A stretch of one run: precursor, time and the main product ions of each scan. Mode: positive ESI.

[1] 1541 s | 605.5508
559.3860 ... 100 / 265.2571 ... 67 / 587.4592 ... 44 / 588.6191 ... 34 / 547.4839 ... 33 / 537.4315 ... 26 / 267.3184 ... 25 / 560.5203 ... 24 / 494.4047 ... 22 / 531.6138 ... 17 / 247.2617 ... 17 / 545.4772 ... 14 / 549.4140 ... 9 / 493.4751 ... 9 / 561.5120 ... 8 / 249.3155 ... 8 / 151.1347 ... 7 / 546.5840 ... 7 / 485.4362 ... 7 / 538.4531 ... 7 / 543.3986 ... 6 / 596.3830 ... 6 / 536.5870 ... 6 / 149.1344 ... 6 / 337.2936 ... 6 / 323.3814 ... 6 / 573.5066 ... 6 / 486.3677 ... 6 / 293.3207 ... 5 / 191.1796 ... 4 / 266.0565 ... 4 / 193.1812 ... 4 / 562.4392 ... 4 / 483.3378 ... 4

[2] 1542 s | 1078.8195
1061.9087 ... 100 / 1004.9640 ... 16 / 289.2075 ... 16 / 291.1963 ... 13 / 715.6796 ... 12 / 349.3115 ... 10 / 407.3206 ... 10 / 483.4718 ... 7 / 639.5336 ... 6 / 541.5624 ... 6 / 831.6553 ... 5 / 993.5277 ... 5 / 599.4891 ... 5 / 1049.9305 ... 5 / 581.4717 ... 5 / 1019.3190 ... 5 / 657.6568 ... 5 / 636.4228 ... 5 / 233.2271 ... 4 / 463.4540 ... 4 / 465.3393 ... 4

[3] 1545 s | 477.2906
459.4509 ... 100 / 460.3128 ... 60 / 421.3672 ... 42 / 357.1603 ... 39 / 373.2845 ... 37 / 419.4413 ... 17 / 370.4015 ... 13 / 417.3615 ... 13 / 441.3614 ... 13 / 255.2233 ... 9 / 221.2341 ... 8 / 359.2978 ... 8 / 432.3609 ... 8 / 442.4472 ... 8 / 403.2396 ... 8 / 271.1955 ... 7 / 435.3361 ... 7 / 269.2238 ... 6 / 433.7690 ... 6 / 358.0842 ... 6 / 416.4825 ... 5 / 414.4640 ... 5 / 399.3234 ... 5 / 389.4763 ... 5 / 431.4243 ... 5 / 405.4589 ... 5 / 347.3181 ... 4

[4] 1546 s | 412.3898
394.4314 ... 100 / 395.3275 ... 76 / 380.3877 ... 26 / 354.3707 ... 19 / 335.2907 ... 17 / 309.2684 ... 17 / 352.3188 ... 15 / 368.3185 ... 15 / 393.3298 ... 11 / 308.2187 ... 10 / 370.2644 ... 10 / 366.3919 ... 9 / 353.2544 ... 8 / 207.1465 ... 8 / 377.4633 ... 7 / 273.2395 ... 7 / 334.2246 ... 6 / 367.4275 ... 6 / 385.4701 ... 6 / 382.4055 ... 6 / 369.2110 ... 6 / 301.3504 ... 6 / 384.3172 ... 5 / 356.3468 ... 5 / 291.2495 ... 5 / 205.8856 ... 5 / 307.1806 ... 5 / 282.2523 ... 4 / 299.3093 ... 4 / 225.2834 ... 4 / 351.3849 ... 4 / 320.3401 ... 4 / 221.0309 ... 4 / 239.0519 ... 4 / 402.8693 ... 4

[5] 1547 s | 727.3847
669.4304 ... 100 / 670.4139 ... 82 / 390.2853 ... 28 / 710.7252 ... 16 / 546.3800 ... 14 / 652.4543 ... 11 / 339.3798 ... 8 / 629.6090 ... 8 / 630.6339 ... 4

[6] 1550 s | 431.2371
311.2113 ... 100 / 413.2453 ... 90 / 320.9699 ... 39 / 233.1343 ... 37 / 205.0795 ... 34 / 117.0334 ... 30 / 237.1875 ... 28 / 309.1790 ... 25 / 335.2852 ... 23 / 318.9780 ... 19 / 353.2502 ... 15 / 193.1019 ... 15 / 375.2511 ... 13 / 235.1262 ... 13 / 295.2010 ... 12 / 207.1958 ... 11 / 343.1356 ... 11 / 223.0813 ... 10 / 327.2939 ... 8 / 209.1263 ... 8 / 167.0459 ... 8 / 325.1922 ... 8 / 221.1370 ... 7 / 231.1560 ... 6 / 414.2952 ... 6 / 219.1777 ... 5 / 403.3854 ... 4 / 312.1487 ... 4 / 271.2917 ... 4 / 313.2338 ... 4

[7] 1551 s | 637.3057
581.2425 ... 100 / 525.1806 ... 36 / 393.0862 ... 16 / 637.3051 ... 15 / 337.0236 ... 6 / 469.1173 ... 4

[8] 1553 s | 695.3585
184.0735 ... 100 / 356.1060 ... 42 / 357.1087 ... 23 / 575.5037 ... 20 / 597.4924 ... 15 / 185.0757 ... 15 / 117.0690 ... 15 / 525.1638 ... 14 / 105.0338 ... 11 / 631.5307 ... 11 / 91.0539 ... 11 / 368.2593 ... 9 / 146.9805 ... 9 / 101.1059 ... 9 / 483.6574 ... 9 / 106.9243 ... 9 / 528.3096 ... 8 / 534.1644 ... 8 / 490.3794 ... 8 / 623.3556 ... 7 / 166.9373 ... 7

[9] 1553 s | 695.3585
677.4938 ... 100 / 597.7071 ... 60 / 635.5539 ... 44 / 356.1844 ... 39 / 637.6106 ... 38 / 678.5239 ... 35 / 575.5089 ... 33 / 639.4229 ... 28 / 676.7634 ... 23 / 357.0702 ... 19 / 636.4253 ... 18 / 659.3228 ... 18 / 571.5522 ... 17 / 687.1625 ... 15 / 184.1086 ... 14 / 573.4001 ... 12 / 607.6752 ... 12 / 652.3660 ... 11 / 662.8250 ... 11 / 649.6438 ... 11 / 606.7007 ... 10 / 621.6248 ... 10 / 559.4262 ... 10 / 610.3845 ... 9 / 235.2698 ... 9 / 592.6674 ... 9 / 591.3696 ... 9 / 365.2614 ... 9 / 596.9604 ... 9 / 619.5056 ... 9 / 439.3324 ... 9 / 472.4357 ... 9 / 473.5223 ... 8 / 551.6210 ... 8 / 519.4410 ... 8 / 554.4257 ... 8

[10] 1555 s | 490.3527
473.3616 ... 100 / 472.5184 ... 22 / 347.2484 ... 18 / 458.2761 ... 4

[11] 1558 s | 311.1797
233.1348 ... 100 / 205.0844 ... 22 / 105.0560 ... 15 / 181.1311 ... 14 / 293.2551 ... 13 / 167.0979 ... 12 / 207.1234 ... 12 / 219.0746 ... 10 / 275.3254 ... 6 / 193.1061 ... 6

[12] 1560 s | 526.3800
184.0733 ... 100 / 104.1071 ... 52 / 465.2351 ... 41 / 185.0769 ... 35 / 470.1208 ... 28 / 526.3765 ... 28 / 186.0778 ... 26 / 105.1103 ... 15 / 508.3664 ... 11 / 167.9796 ... 11 / 469.1173 ... 5 / 239.0467 ... 5

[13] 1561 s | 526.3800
508.4464 ... 100 / 465.2685 ... 29 / 470.1776 ... 18 / 509.3608 ... 17 / 184.0447 ... 10 / 506.4812 ... 5 / 185.0730 ... 4

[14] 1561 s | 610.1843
355.0698 ... 100 / 285.0096 ... 97 / 221.0842 ... 52 / 299.0618 ... 49 / 149.0449 ... 47 / 239.0947 ... 33 / 400.9847 ... 26 / 281.0512 ... 25 / 418.9952 ... 17 / 167.0555 ... 16 / 344.9762 ... 16 / 266.9990 ... 10 / 415.0365 ... 9 / 225.0432 ... 6

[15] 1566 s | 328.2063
267.2682 ... 100 / 310.3106 ... 21 / 105.0335 ... 5 / 91.0542 ... 5 / 310.3441 ... 4

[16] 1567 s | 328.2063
267.2454 ... 100 / 310.3131 ... 65 / 311.1848 ... 14

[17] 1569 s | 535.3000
517.3505 ... 100 / 526.8986 ... 79 / 341.1510 ... 46 / 415.2816 ... 40 / 327.1472 ... 31 / 279.3310 ... 30 / 477.1761 ... 22 / 221.2234 ... 21 / 295.2489 ... 21 / 117.0614 ... 20 / 394.3856 ... 20 / 297.2907 ... 18 / 237.2117 ... 17 / 207.2018 ... 16 / 413.2444 ... 13 / 489.4074 ... 13 / 518.4539 ... 12 / 475.4138 ... 12 / 281.1619 ... 12 / 219.0814 ... 12 / 167.0446 ... 11 / 309.1520 ... 11 / 263.1361 ... 10 / 385.2175 ... 10 / 313.2226 ... 10 / 323.1716 ... 10 / 457.2863 ... 9 / 499.5438 ... 9 / 461.3913 ... 9 / 431.1942 ... 8 / 503.3993 ... 7 / 479.4856 ... 7 / 311.2607 ... 7 / 443.1642 ... 7 / 209.1362 ... 6 / 418.1668 ... 6

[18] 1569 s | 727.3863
543.4947 ... 100 / 146.9816 ... 65 / 184.0740 ... 47 / 606.5521 ... 44 / 543.3994 ... 42 / 544.4060 ... 34 / 667.4822 ... 30 / 544.4993 ... 28 / 120.9662 ... 21 / 628.5350 ... 20 / 668.4752 ... 15 / 117.0695 ... 14 / 339.9084 ... 11 / 313.2065 ... 11 / 446.9486 ... 11 / 465.6863 ... 10 / 93.0400 ... 9 / 131.1309 ... 9 / 369.1817 ... 9 / 188.9397 ... 9 / 91.9572 ... 8 / 438.9014 ... 8

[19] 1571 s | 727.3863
667.5577 ... 100 / 668.5671 ... 69 / 709.5477 ... 61 / 628.6694 ... 52 / 669.4861 ... 33 / 629.6262 ... 33 / 691.3757 ... 12 / 471.4030 ... 9 / 666.6316 ... 9 / 642.4791 ... 9 / 708.6698 ... 9 / 678.6075 ... 8 / 543.5367 ... 8 / 710.6443 ... 8 / 606.7137 ... 8 / 692.3807 ... 7 / 651.6931 ... 7 / 693.7738 ... 7 / 664.5326 ... 7 / 695.5941 ... 7 / 633.6537 ... 6 / 615.6133 ... 5 / 577.4360 ... 5 / 637.4379 ... 5 / 647.9585 ... 5 / 653.5471 ... 5 / 369.0560 ... 5 / 286.1210 ... 4 / 569.3759 ... 4 / 487.3880 ... 4 / 605.5538 ... 4 / 435.3878 ... 4

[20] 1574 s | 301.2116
301.2121 ... 100 / 283.3483 ... 44 / 259.2060 ... 8 / 217.2299 ... 8 / 273.2501 ... 7 / 245.2530 ... 7 / 240.2537 ... 5 / 255.0864 ... 5 / 241.2050 ... 5 / 191.1591 ... 4 / 284.2286 ... 4 / 270.3325 ... 3 / 271.2741 ... 3 / 161.0970 ... 2 / 292.1964 ... 2 / 231.2106 ... 2 / 183.1535 ... 2 / 147.1711 ... 2

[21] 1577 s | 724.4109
625.6342 ... 100 / 626.6229 ... 95 / 665.6000 ... 93 / 706.3921 ... 79 / 707.5115 ... 33 / 681.6592 ... 32 / 666.5897 ... 16 / 599.6851 ... 16 / 664.6805 ... 15 / 600.7181 ... 13 / 637.5786 ... 12 / 603.7139 ... 11 / 604.6094 ... 10 / 386.3344 ... 8 / 663.4333 ... 7 / 539.5391 ... 7 / 639.5657 ... 7 / 692.4209 ... 7 / 689.6118 ... 7 / 690.6287 ... 6 / 526.3913 ... 6 / 662.6205 ... 6 / 715.0781 ... 6 / 648.3198 ... 6 / 609.8739 ... 5 / 563.1499 ... 5 / 605.6061 ... 5 / 440.4197 ... 5 / 385.3027 ... 5 / 679.6223 ... 4 / 627.6903 ... 4 / 576.4918 ... 4 / 583.3895 ... 4 / 643.5487 ... 4 / 484.3869 ... 4 / 633.6335 ... 4

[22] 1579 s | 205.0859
149.0934 ... 100 / 163.1985 ... 93 / 135.1273 ... 34 / 177.1784 ... 28 / 147.0347 ... 23 / 123.1645 ... 21 / 200.1039 ... 20 / 188.0555 ... 19 / 198.2067 ... 16 / 109.1030 ... 15 / 121.1579 ... 15 / 201.1107 ... 14 / 144.9553 ... 11 / 137.0854 ... 11 / 91.0750 ... 10 / 95.0886 ... 8 / 133.1241 ... 6

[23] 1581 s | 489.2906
433.2127 ... 100 / 471.3521 ... 75 / 472.4218 ... 16 / 415.3510 ... 12 / 431.3126 ... 7 / 453.4251 ... 7 / 429.3189 ... 6 / 367.3264 ... 5 / 359.2383 ... 4

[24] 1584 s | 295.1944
277.2983 ... 100 / 217.1092 ... 41 / 259.2967 ... 15 / 239.2260 ... 11 / 167.1037 ... 10 / 123.1153 ... 10 / 151.1081 ... 8 / 249.3052 ... 8 / 111.1467 ... 8 / 193.2288 ... 7 / 207.1783 ... 7 / 263.3235 ... 7 / 253.1671 ... 6 / 137.1208 ... 6 / 179.1758 ... 6 / 127.1426 ... 6 / 211.2209 ... 5 / 99.1140 ... 5 / 169.1812 ... 4

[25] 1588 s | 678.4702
183.9976 ... 100 / 661.5012 ... 20 / 660.3091 ... 8

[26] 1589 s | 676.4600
183.9796 ... 100 / 658.5858 ... 11 / 659.5327 ... 5

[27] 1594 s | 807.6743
807.6683 ... 100 / 748.5844 ... 63 / 551.4993 ... 49 / 789.6205 ... 39 / 720.6008 ... 31 / 747.5173 ... 16 / 790.5250 ... 13 / 624.7314 ... 12 / 709.8887 ... 9 / 622.7374 ... 9 / 749.4929 ... 8 / 719.5736 ... 6 / 547.4770 ... 6 / 675.4889 ... 6 / 763.7070 ... 5 / 774.2208 ... 5 / 623.5865 ... 5 / 666.6265 ... 5 / 687.9342 ... 4 / 632.4833 ... 4 / 371.3259 ... 4 / 705.3383 ... 4 / 409.1789 ... 4 / 677.5414 ... 3 / 780.6035 ... 3 / 642.5649 ... 3 / 742.2142 ... 3 / 476.0374 ... 3 / 721.5327 ... 3 / 702.6608 ... 3 / 698.6896 ... 3 / 745.6310 ... 3 / 685.3713 ... 3 / 750.4683 ... 3 / 525.2921 ... 3 / 771.7551 ... 3

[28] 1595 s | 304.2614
286.3335 ... 100 / 285.3357 ... 54 / 287.3190 ... 28 / 192.1779 ... 18 / 251.1611 ... 11 / 203.0857 ... 10 / 205.2155 ... 9 / 262.0610 ... 7 / 191.2165 ... 6 / 248.3081 ... 6 / 258.2043 ... 6 / 188.0409 ... 6 / 149.1299 ... 5 / 269.2610 ... 5 / 151.1613 ... 4 / 233.2593 ... 4 / 234.1647 ... 4 / 184.1969 ... 4

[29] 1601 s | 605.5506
605.5447 ... 100 / 265.2597 ... 20 / 587.4566 ... 17 / 267.2514 ... 7 / 321.2664 ... 5 / 531.6068 ... 5 / 547.5151 ... 4 / 391.3594 ... 3 / 247.2277 ... 3 / 588.4343 ... 3 / 561.4453 ... 3 / 545.5490 ... 2 / 549.5645 ... 2 / 559.4136 ... 2 / 137.1364 ... 2 / 266.2019 ... 2 / 249.2864 ... 2 / 323.3327 ... 2 / 390.2710 ... 1 / 149.1105 ... 1 / 569.3944 ... 1 / 337.2702 ... 1 / 135.1233 ... 1 / 544.3517 ... 1 / 151.1629 ... 1 / 365.2357 ... 1 / 483.3918 ... 1 / 543.5810 ... 1 / 469.3592 ... 1 / 573.3341 ... 1 / 325.2083 ... 1 / 303.3133 ... 1 / 153.1504 ... 1 / 351.2905 ... 1 / 467.4308 ... 1 / 511.4978 ... 1

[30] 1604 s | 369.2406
351.3414 ... 100 / 281.0853 ... 26 / 295.2565 ... 25 / 350.4250 ... 21 / 310.2601 ... 18 / 327.2589 ... 16 / 333.2942 ... 14 / 313.2397 ... 12 / 309.1380 ... 11 / 352.3474 ... 11 / 341.3292 ... 11 / 323.2498 ... 9 / 291.1913 ... 9 / 311.2693 ... 7 / 247.2205 ... 6 / 249.2358 ... 5 / 273.1437 ... 5 / 307.2256 ... 5 / 257.1183 ... 4 / 312.3293 ... 4 / 193.1792 ... 4

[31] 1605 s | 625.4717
295.1758 ... 100 / 369.2507 ... 68 / 607.4945 ... 14 / 449.4287 ... 8 / 295.8053 ... 6 / 505.3232 ... 4 / 387.2538 ... 4

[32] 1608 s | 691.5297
379.3167 ... 100 / 453.3747 ... 34 / 435.3091 ... 31 / 673.5336 ... 23 / 573.5513 ... 20 / 378.3560 ... 19 / 380.3468 ... 17 / 184.1243 ... 15 / 674.6024 ... 11 / 656.6881 ... 9 / 574.6064 ... 9

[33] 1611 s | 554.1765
537.5107 ... 100 / 536.4595 ... 21 / 296.2128 ... 13 / 535.4894 ... 11 / 297.2326 ... 9 / 207.0713 ... 7 / 295.2079 ... 6 / 519.3660 ... 5

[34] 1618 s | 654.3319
637.4705 ... 100 / 636.7704 ... 23 / 623.7361 ... 7 / 598.5744 ... 7 / 635.6933 ... 6 / 596.5178 ... 6

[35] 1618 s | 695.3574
695.3470 ... 100 / 557.4390 ... 24 / 184.0737 ... 19 / 356.1037 ... 8 / 575.5065 ... 7 / 597.4846 ... 6 / 117.0700 ... 6 / 276.1380 ... 5 / 506.3550 ... 5 / 357.1052 ... 4 / 105.0332 ... 4 / 120.9666 ... 4 / 277.1421 ... 3 / 457.2011 ... 3 / 216.8385 ... 3 / 410.4834 ... 3 / 230.2565 ... 3 / 183.0318 ... 3 / 350.9309 ... 3 / 568.6155 ... 2 / 96.9944 ... 2 / 459.6600 ... 2 / 94.9980 ... 2 / 425.2224 ... 2 / 314.0833 ... 2 / 353.2597 ... 2 / 192.2150 ... 2

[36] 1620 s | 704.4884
183.9873 ... 100 / 487.2947 ... 18 / 255.2599 ... 11 / 686.5930 ... 9 / 627.4187 ... 6 / 441.3604 ... 5 / 687.5640 ... 5 / 287.1936 ... 4

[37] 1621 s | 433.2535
235.1190 ... 100 / 311.1759 ... 46 / 415.3320 ... 19 / 131.0284 ... 13 / 320.9137 ... 8 / 117.0130 ... 7 / 193.0948 ... 7 / 322.8998 ... 6 / 313.2483 ... 4 / 309.2008 ... 4 / 416.3114 ... 4

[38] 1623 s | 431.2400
413.2744 ... 100 / 320.9266 ... 77 / 117.0618 ... 73 / 237.1057 ... 71 / 311.2007 ... 50 / 353.1791 ... 44 / 318.9477 ... 34 / 309.2244 ... 27 / 235.1639 ... 26 / 335.2460 ... 22 / 221.1083 ... 20 / 207.0814 ... 19 / 219.0707 ... 17 / 247.0927 ... 16 / 325.2166 ... 15 / 343.0486 ... 15 / 233.2028 ... 14 / 193.0640 ... 13 / 375.2558 ... 12 / 327.2120 ... 11 / 414.3221 ... 9 / 209.0916 ... 9 / 167.0400 ... 9 / 211.0137 ... 8 / 371.2174 ... 8 / 223.1708 ... 7 / 313.2812 ... 7 / 373.2153 ... 7 / 205.0684 ... 6 / 105.1143 ... 5 / 412.3689 ... 5 / 395.3034 ... 5

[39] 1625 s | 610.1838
355.0699 ... 100 / 285.0097 ... 27 / 299.0617 ... 23 / 221.0843 ... 23 / 239.0948 ... 18 / 149.0449 ... 15 / 281.0513 ... 12 / 400.9850 ... 10 / 371.2640 ... 10 / 415.0368 ... 9 / 418.9953 ... 8 / 167.0556 ... 6 / 344.9764 ... 5 / 310.2820 ... 4

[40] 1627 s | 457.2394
439.3559 ... 100 / 200.1439 ... 29 / 401.3600 ... 28 / 438.3807 ... 23 / 440.3138 ... 18 / 337.2982 ... 15 / 421.3775 ... 15 / 399.3117 ... 13 / 397.3624 ... 10 / 385.3864 ... 9 / 327.2823 ... 9 / 383.3275 ... 8 / 201.2136 ... 8 / 339.3854 ... 7 / 411.4507 ... 7 / 395.4002 ... 7 / 379.2332 ... 6 / 353.3227 ... 6 / 369.3091 ... 6 / 335.1222 ... 6 / 309.2639 ... 6 / 415.3369 ... 5 / 384.3699 ... 5 / 267.1758 ... 5 / 231.2047 ... 5 / 325.3799 ... 5 / 232.1502 ... 5 / 425.4770 ... 5 / 400.3981 ... 4 / 413.3819 ... 4 / 429.4225 ... 4 / 193.1622 ... 4

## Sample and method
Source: Homo sapiens
Acquired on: LTQ Orbitrap Velos
Extract: MPLEx chloroform/methanol, lipid phase
Treatment: icMERS-CoV infection
Method: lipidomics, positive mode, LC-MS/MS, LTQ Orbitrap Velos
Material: primary human airway epithelial cells
Time: 36 h
Study: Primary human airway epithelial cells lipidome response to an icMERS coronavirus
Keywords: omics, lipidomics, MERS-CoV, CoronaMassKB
